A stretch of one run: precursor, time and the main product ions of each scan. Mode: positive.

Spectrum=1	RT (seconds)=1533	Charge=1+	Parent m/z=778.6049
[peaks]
86.071[15.6]
142.043[9.3]
146.914[22.6]
184.038[100.0]
207.822[4.7]
571.488[5.5]
572.550[6.3]
573.543[17.4]
593.576[6.1]
594.604[11.4]
595.551[52.0]
637.553[9.3]
718.505[4.6]
719.590[28.8]

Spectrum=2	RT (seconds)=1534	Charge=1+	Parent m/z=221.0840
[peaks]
73.011[25.0]
75.034[11.5]
91.009[22.6]
93.069[12.8]
95.089[4.9]
109.085[4.1]
121.059[4.1]
148.945[100.0]
177.110[10.1]
209.104[6.9]

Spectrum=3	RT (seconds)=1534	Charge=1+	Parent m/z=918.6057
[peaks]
86.012[15.4]
92.859[9.1]
104.085[8.2]
111.061[7.6]
123.059[21.6]
146.949[6.8]
184.055[50.5]
267.806[8.0]
281.206[18.0]
290.119[17.5]
454.217[9.5]
461.809[10.5]
471.229[9.5]
504.375[7.4]
584.425[15.9]
586.615[7.9]
587.454[11.7]
617.972[7.4]
620.600[7.5]
623.506[8.1]
641.207[15.6]
641.600[100.0]
649.568[7.4]
650.448[32.6]
650.757[9.0]
796.096[10.1]
806.676[7.6]
833.578[36.0]

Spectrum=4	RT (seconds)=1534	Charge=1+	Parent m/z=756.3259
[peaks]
184.028[100.0]
185.019[18.4]
186.115[9.4]
314.364[6.0]
315.271[13.1]
572.592[5.6]

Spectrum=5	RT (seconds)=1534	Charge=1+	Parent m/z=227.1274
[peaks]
54.938[100.0]
55.933[30.7]
57.012[21.5]
59.980[14.1]
66.954[4.1]
69.012[5.1]
70.986[10.4]
72.921[11.5]
73.955[8.5]
81.046[12.7]
84.081[41.8]
85.007[5.3]
88.070[9.5]
95.062[13.6]
97.006[5.8]
110.999[5.3]
185.997[5.7]
199.958[4.1]
210.160[13.6]

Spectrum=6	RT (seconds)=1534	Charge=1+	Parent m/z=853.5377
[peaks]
104.121[7.6]
183.153[6.9]
184.055[87.7]
224.978[6.9]
267.899[85.5]
284.076[100.0]
294.005[6.8]
296.866[7.6]
322.063[21.0]
383.150[6.5]
472.296[8.5]
473.078[7.4]
474.155[9.0]
492.268[8.2]
502.470[8.4]
516.273[6.2]
518.355[12.8]
570.467[41.7]
570.772[35.9]
576.498[15.5]
613.794[6.1]
639.491[7.5]
652.533[6.5]
670.475[10.9]
676.620[5.8]
681.856[6.9]
807.630[16.4]
853.550[10.7]

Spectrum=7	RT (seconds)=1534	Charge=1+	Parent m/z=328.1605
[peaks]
56.919[8.6]
73.046[10.7]
91.068[8.4]
99.013[22.1]
108.977[5.1]
123.048[4.7]
153.104[4.5]
221.010[80.1]
224.987[31.7]
234.120[8.2]
239.026[100.0]
328.159[82.9]

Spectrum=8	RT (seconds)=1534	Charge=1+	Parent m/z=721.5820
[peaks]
146.973[41.7]
184.028[100.0]
185.035[22.3]
186.135[11.7]
575.560[27.6]
597.567[75.3]

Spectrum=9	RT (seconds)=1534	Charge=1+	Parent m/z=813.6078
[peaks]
86.076[5.2]
184.077[100.0]
185.068[35.4]
186.069[24.3]

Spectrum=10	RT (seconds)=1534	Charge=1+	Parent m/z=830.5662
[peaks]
86.085[13.4]
146.959[17.2]
184.094[51.3]
570.482[4.7]
625.570[10.7]
647.600[100.0]
771.530[25.8]

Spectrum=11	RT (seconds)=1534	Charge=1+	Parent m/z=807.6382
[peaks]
146.984[8.5]
184.016[100.0]
185.042[11.6]
602.586[6.2]
624.568[21.8]
748.495[9.6]

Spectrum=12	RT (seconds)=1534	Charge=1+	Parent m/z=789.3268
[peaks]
68.994[6.5]
71.006[4.9]
86.081[27.2]
87.105[4.8]
95.071[13.2]
96.960[9.7]
109.084[7.2]
111.150[6.2]
146.992[27.2]
183.974[75.0]
185.091[22.6]
186.083[24.4]
187.006[6.0]
279.298[5.6]
280.264[6.2]
294.344[11.8]
312.173[11.8]
490.037[28.4]
533.954[10.9]
584.630[6.2]
606.590[38.5]
648.487[14.3]
729.453[9.0]
730.544[100.0]
772.087[6.1]
772.481[7.1]

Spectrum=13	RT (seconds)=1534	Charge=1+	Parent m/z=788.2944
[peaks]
69.079[4.8]
81.010[5.8]
86.038[14.9]
97.125[7.0]
146.965[19.0]
184.071[100.0]
185.127[39.4]
186.110[41.6]
187.162[6.2]
279.275[6.8]
310.347[10.2]
328.240[4.5]
605.552[33.3]
647.378[6.4]
729.550[66.2]

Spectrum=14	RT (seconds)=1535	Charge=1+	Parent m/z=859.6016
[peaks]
81.017[4.3]
86.047[17.0]
146.926[44.2]
184.027[46.9]
285.018[6.6]
654.688[16.3]
675.558[13.8]
676.526[100.0]
800.596[26.7]

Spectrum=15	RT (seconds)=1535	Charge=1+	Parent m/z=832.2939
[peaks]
86.118[15.8]
146.958[29.1]
184.103[34.2]
355.181[4.2]
627.597[21.3]
649.570[100.0]
773.574[36.9]

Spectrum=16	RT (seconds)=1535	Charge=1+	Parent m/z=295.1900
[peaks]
56.975[5.1]
73.056[19.8]
91.048[24.3]
225.059[100.0]
227.009[16.2]

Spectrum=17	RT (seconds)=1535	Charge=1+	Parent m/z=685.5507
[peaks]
155.013[4.0]
184.090[33.1]
272.195[6.3]
359.053[5.2]
360.034[5.9]
430.087[4.0]
570.595[100.0]

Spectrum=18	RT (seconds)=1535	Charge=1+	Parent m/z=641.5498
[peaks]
66.964[6.8]
69.086[9.0]
71.063[10.7]
79.064[7.9]
81.017[17.2]
83.029[7.3]
85.079[9.5]
90.979[7.7]
95.101[22.9]
97.054[10.0]
109.141[15.7]
111.076[5.1]
117.157[4.5]
119.037[14.6]
121.014[4.1]
123.150[11.3]
133.062[9.9]
185.117[4.2]
203.116[9.6]
269.202[5.5]
355.370[100.0]
409.272[11.1]

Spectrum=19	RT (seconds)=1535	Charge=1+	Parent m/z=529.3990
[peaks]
86.044[7.9]
105.121[16.0]
184.113[100.0]
185.162[26.8]
285.241[6.3]
369.374[13.2]
474.359[32.9]
495.426[9.4]
512.492[25.0]

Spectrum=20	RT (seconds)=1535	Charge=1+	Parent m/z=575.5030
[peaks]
67.053[43.6]
69.000[25.7]
70.978[46.1]
79.013[10.3]
81.004[84.8]
83.119[39.0]
85.099[30.3]
93.124[14.9]
95.019[100.0]
97.019[27.8]
107.088[8.3]
109.093[59.1]
119.084[7.3]
121.130[17.3]
123.134[37.8]
133.090[16.5]
135.162[16.2]
137.152[21.2]
147.102[9.3]
149.190[8.1]
151.116[11.1]
161.078[15.7]
163.134[11.8]
175.061[13.2]
239.249[35.0]
245.210[11.3]
263.211[39.0]
319.294[9.9]

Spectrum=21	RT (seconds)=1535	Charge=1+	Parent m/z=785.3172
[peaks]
184.155[100.0]
185.040[28.0]
186.043[10.9]

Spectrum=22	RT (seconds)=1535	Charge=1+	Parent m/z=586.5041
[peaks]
81.090[5.1]
85.103[7.1]
95.102[4.2]
127.093[9.2]
155.150[12.4]
362.976[9.9]
363.352[12.1]
397.286[39.8]
398.286[58.0]
418.252[8.7]
419.279[12.7]
425.459[8.1]
426.377[16.6]
473.353[5.6]
474.442[31.2]
475.330[100.0]
530.328[20.2]
531.408[83.2]

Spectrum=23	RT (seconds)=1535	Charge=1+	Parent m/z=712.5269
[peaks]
80.979[14.1]
92.953[8.7]
96.920[8.4]
102.104[12.3]
121.068[8.8]
161.028[11.0]
177.109[7.7]
184.027[29.9]
229.133[5.7]
264.221[20.8]
299.227[6.1]
337.299[100.0]
363.281[13.7]
376.358[9.3]
378.152[8.1]
381.749[9.2]
397.778[11.3]
469.375[8.5]
507.487[9.3]
529.490[7.8]
532.536[14.1]
555.104[8.6]
555.497[8.3]
571.533[45.3]
572.039[5.9]
586.382[5.7]
594.459[6.2]
653.622[37.8]

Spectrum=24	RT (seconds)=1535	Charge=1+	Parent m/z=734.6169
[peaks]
184.002[100.0]
185.033[25.3]
186.065[11.5]

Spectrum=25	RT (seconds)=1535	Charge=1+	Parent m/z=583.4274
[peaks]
416.213[8.4]
471.262[24.9]
472.285[98.0]
527.360[14.2]
528.387[100.0]

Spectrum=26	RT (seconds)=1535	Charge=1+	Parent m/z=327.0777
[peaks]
56.960[6.8]
72.981[8.3]
91.023[9.3]
99.000[18.1]
171.131[4.0]
221.048[72.4]
225.043[36.9]
226.964[6.0]
234.005[8.9]
239.084[100.0]
252.147[4.2]

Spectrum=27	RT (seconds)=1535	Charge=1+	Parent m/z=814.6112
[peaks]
86.080[10.0]
146.910[7.6]
184.028[100.0]
185.021[38.3]
186.072[34.8]
187.025[7.4]
631.593[13.0]
755.600[16.7]

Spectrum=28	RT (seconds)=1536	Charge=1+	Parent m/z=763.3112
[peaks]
83.014[5.0]
86.043[9.2]
95.073[4.8]
147.017[6.1]
163.959[6.5]
184.049[77.7]
185.117[5.7]
185.914[4.0]
194.995[12.9]
286.219[47.1]
287.215[68.8]
287.802[4.7]
313.273[4.1]
601.532[11.5]
623.563[100.0]
705.494[4.6]
721.706[7.9]
747.242[29.9]

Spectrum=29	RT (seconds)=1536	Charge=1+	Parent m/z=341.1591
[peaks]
54.948[14.8]
56.945[15.2]
69.010[5.1]
71.056[8.8]
72.962[83.2]
81.013[9.1]
84.999[5.4]
91.051[86.3]
95.098[7.9]
99.058[100.0]
323.264[5.6]
324.987[32.3]

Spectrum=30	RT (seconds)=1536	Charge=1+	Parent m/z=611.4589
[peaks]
69.018[6.5]
73.052[4.0]
83.024[9.3]
355.118[9.0]
356.078[14.6]
443.098[5.6]
499.368[39.0]
555.453[100.0]
555.957[4.4]

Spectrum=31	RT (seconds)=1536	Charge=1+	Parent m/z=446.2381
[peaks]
56.947[5.4]
71.029[4.6]
72.987[18.0]
73.956[5.0]
91.045[15.9]
99.017[100.0]
123.116[4.1]
149.042[8.3]
167.040[11.2]
167.981[7.4]
184.143[4.2]
202.098[5.5]
203.070[15.4]
204.142[23.0]
205.057[9.6]
225.951[5.1]
325.838[6.8]
341.875[11.2]
358.828[6.8]
359.139[10.5]
360.054[75.9]
430.069[7.6]

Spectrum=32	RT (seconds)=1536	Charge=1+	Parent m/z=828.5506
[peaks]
86.088[15.2]
146.953[16.7]
184.058[100.0]
185.044[7.3]
623.576[8.8]
645.537[94.7]
769.526[21.8]

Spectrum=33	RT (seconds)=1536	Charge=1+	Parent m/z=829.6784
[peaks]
86.046[13.8]
146.975[18.0]
184.120[65.0]
185.041[5.8]
625.595[9.9]
647.519[100.0]
771.493[26.4]

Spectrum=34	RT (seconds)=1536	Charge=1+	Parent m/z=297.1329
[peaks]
54.936[24.0]
56.980[22.7]
66.957[5.6]
69.007[13.6]
71.055[5.8]
72.932[20.4]
75.077[8.3]
81.005[21.7]
83.046[9.6]
85.027[7.1]
91.028[30.2]
93.036[12.4]
97.030[7.3]
99.059[5.7]
107.119[6.2]
109.123[6.1]
111.128[8.2]
121.110[5.8]
133.114[7.7]
139.054[6.2]
225.003[41.3]
226.035[13.4]
226.939[100.0]
229.127[10.2]
255.128[5.7]
267.028[4.9]
280.937[10.9]
282.938[16.6]

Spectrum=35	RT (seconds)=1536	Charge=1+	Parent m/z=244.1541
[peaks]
54.954[86.7]
72.983[33.8]
83.035[100.0]
112.031[14.8]
129.928[9.2]
131.938[6.3]
141.148[4.5]
157.880[4.8]
159.924[32.0]
162.063[5.1]
188.054[11.4]
216.037[18.4]

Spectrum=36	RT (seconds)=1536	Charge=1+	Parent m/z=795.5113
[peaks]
183.988[100.0]
184.986[49.6]

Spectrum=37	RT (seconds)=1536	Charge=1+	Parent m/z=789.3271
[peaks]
85.079[4.7]
147.030[17.4]
184.082[28.1]
585.573[16.0]
607.548[57.2]
731.561[100.0]

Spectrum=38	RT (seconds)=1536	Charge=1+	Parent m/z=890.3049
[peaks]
83.069[37.1]
84.889[10.4]
86.067[20.9]
91.071[18.6]
133.116[21.7]
184.112[63.5]
204.961[17.1]
268.177[37.4]
294.040[10.8]
305.972[25.6]
306.307[14.4]
312.305[9.5]
316.372[10.1]
341.340[15.6]
342.287[33.7]
418.686[12.3]
504.269[16.1]
511.279[9.6]
543.976[10.6]
573.587[12.1]
589.625[18.5]
590.056[47.8]
621.719[15.1]
629.326[12.0]
630.634[100.0]
631.261[11.3]
746.090[10.2]
872.379[12.0]

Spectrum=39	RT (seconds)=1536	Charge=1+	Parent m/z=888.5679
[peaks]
86.065[10.1]
95.042[8.3]
97.130[5.2]
124.979[6.1]
184.070[100.0]
185.036[22.1]
186.097[7.3]
267.252[8.1]
267.737[8.1]
287.069[5.3]
341.349[5.3]
342.243[8.4]
628.526[13.6]

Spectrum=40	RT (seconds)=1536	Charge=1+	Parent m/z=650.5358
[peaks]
81.018[4.3]
95.121[6.1]
121.063[5.6]
135.053[4.9]
184.057[37.0]
235.283[4.9]
339.367[100.0]
615.547[14.9]

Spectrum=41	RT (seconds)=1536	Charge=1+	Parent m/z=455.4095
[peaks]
56.976[8.9]
71.010[14.0]
83.017[16.0]
101.076[62.1]
111.061[100.0]
123.085[6.8]
129.017[69.1]
147.079[14.8]
231.262[18.4]
343.195[5.6]
355.213[4.5]
355.962[4.7]
398.994[11.6]
399.367[10.4]
437.025[7.2]

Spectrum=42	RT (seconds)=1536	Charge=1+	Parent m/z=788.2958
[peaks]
70.992[9.1]
81.018[5.8]
83.007[7.3]
85.067[7.2]
86.062[26.8]
95.043[12.6]
97.036[12.6]
109.019[8.2]
146.956[38.1]
162.905[6.8]
184.007[73.8]
185.065[30.5]
186.090[32.4]
187.027[6.9]
268.245[17.5]
294.359[10.7]
312.315[20.1]
490.080[30.1]
533.979[10.1]
534.399[6.5]
606.519[47.9]
626.512[6.6]
648.618[18.3]
730.522[100.0]
731.306[6.2]
746.414[7.6]
772.075[10.4]
772.429[15.8]

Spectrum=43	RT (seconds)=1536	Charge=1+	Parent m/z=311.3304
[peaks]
55.065[4.4]
57.000[12.8]
68.967[8.7]
73.084[20.2]
81.009[4.8]
83.059[6.0]
85.088[6.8]
91.027[21.0]
97.115[5.0]
111.124[5.1]
221.055[93.6]
225.108[40.2]
227.063[5.9]
238.267[4.1]
239.004[100.0]

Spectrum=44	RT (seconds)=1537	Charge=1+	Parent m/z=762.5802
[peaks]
86.101[5.7]
184.051[100.0]
185.046[39.1]
186.083[38.3]
187.015[9.9]

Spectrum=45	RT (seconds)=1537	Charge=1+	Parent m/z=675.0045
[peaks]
86.026[6.7]
115.070[5.8]
184.115[28.4]
273.133[7.4]
355.090[16.8]
369.917[9.2]
382.885[70.7]
397.693[31.4]
398.744[11.1]
424.871[70.0]
425.359[5.6]
426.034[7.6]
439.757[12.0]
466.728[65.5]
467.158[21.6]
467.560[8.9]
476.043[15.3]
481.733[22.5]
497.474[5.7]
509.012[59.8]
509.506[7.8]
509.931[7.5]
523.876[70.6]
550.860[100.0]
582.444[5.8]
582.979[6.8]
583.297[6.0]
615.913[7.9]

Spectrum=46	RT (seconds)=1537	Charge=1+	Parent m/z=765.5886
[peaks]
86.116[16.5]
94.968[4.7]
109.048[8.5]
121.066[6.0]
146.988[12.0]
164.047[7.6]
184.100[62.6]
185.049[8.2]
287.286[10.8]
288.280[6.2]
542.535[6.5]
582.571[100.0]
583.303[4.2]
602.460[8.6]
624.569[67.5]
706.575[70.6]
722.424[9.9]
748.419[5.0]

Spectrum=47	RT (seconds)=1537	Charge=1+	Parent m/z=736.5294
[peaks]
78.997[9.8]
81.047[9.7]
83.091[7.9]
91.022[14.6]
93.075[11.3]
95.059[13.7]
97.106[8.5]
105.143[10.3]
107.118[14.4]
117.080[8.4]
119.101[10.5]
121.056[6.4]
129.081[6.7]
133.169[10.1]
145.103[11.6]
147.040[13.5]
148.931[7.6]
184.094[70.9]
184.991[18.3]
186.072[8.2]
201.157[10.2]
280.321[17.0]
298.292[8.4]
359.266[100.0]
361.137[7.8]
378.246[46.8]
612.527[8.3]
718.454[6.0]

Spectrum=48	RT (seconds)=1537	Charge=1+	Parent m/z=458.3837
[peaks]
57.003[5.0]
68.922[5.0]
70.969[10.2]
73.987[5.5]
85.078[4.9]
88.032[8.1]
88.999[6.4]
101.972[4.6]
109.092[21.2]
120.978[6.5]
127.088[100.0]
133.080[9.0]
138.944[6.6]
152.973[20.2]
165.205[12.4]
181.057[36.8]
184.890[4.5]
199.097[21.6]
203.136[35.2]
293.145[5.2]
308.246[64.6]
315.305[4.4]
325.360[4.9]
345.927[5.1]
402.172[12.1]
405.271[4.6]
423.162[4.6]
441.530[5.3]

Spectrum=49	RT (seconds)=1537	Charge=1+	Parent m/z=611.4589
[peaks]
71.068[4.6]
81.050[4.7]
83.106[4.1]
95.067[5.6]
109.073[4.0]
119.096[4.1]
327.258[25.4]
445.294[14.4]
501.387[100.0]
557.426[50.1]

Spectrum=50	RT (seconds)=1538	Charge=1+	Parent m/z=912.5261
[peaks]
86.073[46.7]
104.077[16.2]
135.842[13.6]
183.995[100.0]
190.177[12.3]
205.230[8.9]
220.170[10.8]
241.960[33.6]
260.143[19.7]
282.199[16.3]
283.045[31.6]
286.066[11.6]
300.877[10.3]
314.873[14.1]
360.801[16.8]
504.272[15.4]
522.189[9.5]
525.250[8.8]
528.403[37.6]
528.986[15.8]
548.163[13.6]
553.790[9.1]
627.496[9.7]
652.778[13.1]
670.810[9.4]
717.380[9.5]
754.573[12.4]
824.474[9.7]

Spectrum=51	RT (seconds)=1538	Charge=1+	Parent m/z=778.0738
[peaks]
86.099[10.6]
142.048[12.1]
146.896[13.6]
184.019[100.0]
222.862[8.3]
252.267[9.7]
299.014[7.0]
338.981[6.5]
356.696[5.9]
361.847[7.8]
403.666[7.9]
429.995[6.9]
450.423[6.0]
513.979[16.6]
592.668[14.0]
596.931[8.9]
598.522[10.4]
609.056[9.4]
621.348[11.2]
621.948[7.6]
622.393[10.0]
655.693[6.7]
657.283[6.4]
707.030[7.4]
719.082[13.2]
720.528[14.9]
745.466[6.5]
751.474[7.3]

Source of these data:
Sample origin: Homo sapiens
Instrument: Orbitrap Eclipse
Method: MS/MS in quadrupole linear ion trap
Material: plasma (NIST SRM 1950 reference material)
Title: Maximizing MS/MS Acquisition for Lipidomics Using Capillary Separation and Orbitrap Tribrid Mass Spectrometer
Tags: lipidomics, nanoLC, tribrid instrument
MassIVE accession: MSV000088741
